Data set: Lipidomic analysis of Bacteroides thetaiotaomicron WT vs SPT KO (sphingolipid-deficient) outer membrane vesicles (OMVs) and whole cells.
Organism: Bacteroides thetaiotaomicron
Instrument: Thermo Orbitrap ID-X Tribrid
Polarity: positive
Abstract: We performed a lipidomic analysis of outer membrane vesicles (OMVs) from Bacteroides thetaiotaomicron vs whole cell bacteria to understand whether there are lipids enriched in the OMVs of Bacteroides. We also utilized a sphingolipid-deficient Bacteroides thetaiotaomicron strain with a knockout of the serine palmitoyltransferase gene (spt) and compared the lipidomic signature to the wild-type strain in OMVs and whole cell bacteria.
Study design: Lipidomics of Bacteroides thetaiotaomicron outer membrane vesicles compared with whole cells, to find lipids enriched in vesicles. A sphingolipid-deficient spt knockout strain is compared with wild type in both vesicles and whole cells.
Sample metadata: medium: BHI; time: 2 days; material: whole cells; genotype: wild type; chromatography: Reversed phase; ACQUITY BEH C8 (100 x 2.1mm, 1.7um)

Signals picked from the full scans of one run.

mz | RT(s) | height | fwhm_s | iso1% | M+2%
1282.013 | 482 | 1.8e5 | 2 | 99 | -
1319.961 | 482 | 1.7e5 | 2 | 74 | -
1475.968 | 482 | 1.5e5 | 2 | 82 | -
809.415 | 482 | 1.4e5 | 6 | 54 | -
761.460 | 482 | 1.4e5 | 3 | - | -
771.947 | 482 | 9.6e4 | 3 | 97 | -
738.489 | 482 | 9.3e4 | 2 | 129 | -
1219.014 | 482 | 6.4e4 | 3 | - | -
679.959 | 482 | 6.2e4 | 3 | - | -
1015.685 | 482 | 5.8e4 | 2 | - | -
764.953 | 482 | 5.3e4 | 4 | - | -
685.474 | 482 | 2.8e5 | 6 | - | -
903.452 | 482 | 2.4e5 | 4 | 46 | -
783.440 | 482 | 1.4e5 | 4 | - | -
965.423 | 482 | 1.3e5 | 4 | 40 | -
815.432 | 482 | 1.1e5 | 6 | - | -
757.461 | 482 | 1.1e5 | 2 | 116 | -
720.518 | 482 | 1.1e5 | 3 | 48 | -
823.431 | 482 | 1.0e5 | 3 | - | -
764.435 | 482 | 6.1e4 | 5 | - | -
1197.033 | 482 | 5.3e4 | 2 | - | -
705.436 | 483 | 1.2e5 | 4 | - | -
756.913 | 483 | 8.0e4 | 2 | - | -
1022.674 | 483 | 7.3e4 | 2 | - | -
971.440 | 483 | 6.7e4 | 4 | - | -
526.519 | 483 | 6.5e4 | 4 | - | -
1134.035 | 483 | 1.6e5 | 2 | 59 | -
700.492 | 483 | 1.1e5 | 2 | 42 | -
533.418 | 483 | 9.7e4 | 6 | 28 | -
244.264 | 483 | 7.2e4 | 12 | - | -
829.448 | 483 | 5.8e4 | 5 | - | -
979.438 | 483 | 5.7e4 | 5 | - | -
891.418 | 483 | 5.7e4 | 4 | - | -
313.274 | 484 | 9.9e4 | 4 | - | -
552.463 | 484 | 7.3e4 | 3 | - | -
939.727 | 484 | 3.6e5 | 7 | 58 | -
691.539 | 484 | 7.3e4 | 7 | - | -
620.465 | 485 | 2.5e5 | 3 | 39 | -
583.433 | 485 | 1.6e5 | 4 | 42 | -
760.444 | 485 | 1.4e5 | 4 | 31 | -
744.479 | 485 | 1.4e5 | 4 | 47 | 21
584.489 | 486 | 2.4e5 | 3 | 45 | -
628.526 | 486 | 1.3e5 | 3 | 33 | -
782.426 | 486 | 8.3e4 | 4 | - | -
576.497 | 486 | 6.7e4 | 5 | - | -
649.447 | 486 | 1.4e5 | 3 | - | -
332.892 | 486 | 1.1e5 | 8 | - | -
324.893 | 486 | 9.3e4 | 7 | - | -
717.434 | 486 | 7.1e4 | 3 | - | -
364.908 | 486 | 6.8e4 | 6 | - | -
688.492 | 486 | 3.0e5 | 3 | 47 | 14
580.519 | 486 | 1.6e5 | 6 | - | -
468.867 | 486 | 9.3e4 | 7 | - | -
338.909 | 487 | 1.2e5 | 6 | - | -
996.821 | 487 | 1.1e5 | 6 | 61 | 27
256.906 | 487 | 8.5e4 | 10 | - | -
282.905 | 487 | 8.4e4 | 9 | - | -
386.864 | 487 | 8.0e4 | 7 | - | -
859.606 | 487 | 7.5e4 | 5 | 64 | -
454.851 | 487 | 6.6e4 | 6 | - | -
406.896 | 487 | 6.3e4 | 6 | - | -
246.944 | 487 | 5.8e4 | 10 | - | -
455.313 | 488 | 2.2e5 | 9 | 31 | -
655.526 | 488 | 1.9e5 | 4 | - | -
282.204 | 488 | 1.1e5 | 6 | - | -
270.921 | 488 | 8.8e4 | 6 | - | -
414.895 | 488 | 8.2e4 | 9 | - | -
302.938 | 488 | 6.9e4 | 6 | - | -
288.922 | 488 | 6.6e4 | 7 | - | -
442.868 | 488 | 5.8e4 | 5 | - | -
690.989 | 488 | 5.7e4 | 5 | - | -
712.491 | 488 | 3.5e5 | 3 | 44 | -
400.879 | 488 | 1.4e5 | 7 | - | -
457.272 | 488 | 1.0e5 | 6 | - | -
318.876 | 488 | 7.7e4 | 9 | - | -
619.491 | 488 | 7.5e4 | 5 | - | -
482.882 | 488 | 6.9e4 | 6 | - | -
260.960 | 488 | 6.1e4 | 10 | - | -
352.925 | 488 | 5.7e4 | 6 | - | -
452.870 | 488 | 1.2e5 | 6 | - | -
454.867 | 488 | 9.9e4 | 9 | - | -
346.908 | 488 | 8.6e4 | 7 | - | -
443.281 | 488 | 7.5e4 | 7 | - | -
358.891 | 488 | 7.1e4 | 7 | - | -
450.873 | 488 | 6.9e4 | 5 | - | -
456.864 | 488 | 6.2e4 | 5 | - | -
469.329 | 488 | 5.3e4 | 5 | - | -
593.475 | 489 | 2.5e5 | 2 | 38 | -
676.958 | 489 | 6.9e4 | 4 | - | -
776.233 | 489 | 1.3e5 | 3 | 75 | 48
950.370 | 489 | 7.3e4 | 10 | - | -
1304.995 | 489 | 5.6e4 | 2 | 87 | -
1016.210 | 490 | 2.1e5 | 2 | - | -
665.527 | 490 | 1.2e5 | 5 | - | -
1082.675 | 490 | 1.2e5 | 4 | - | -
1350.459 | 490 | 1.1e5 | 2 | - | -
1361.448 | 490 | 1.1e5 | 2 | - | -
1377.415 | 490 | 9.6e4 | 2 | - | -
676.457 | 490 | 9.2e4 | 3 | - | -
888.400 | 490 | 8.9e4 | 10 | - | -
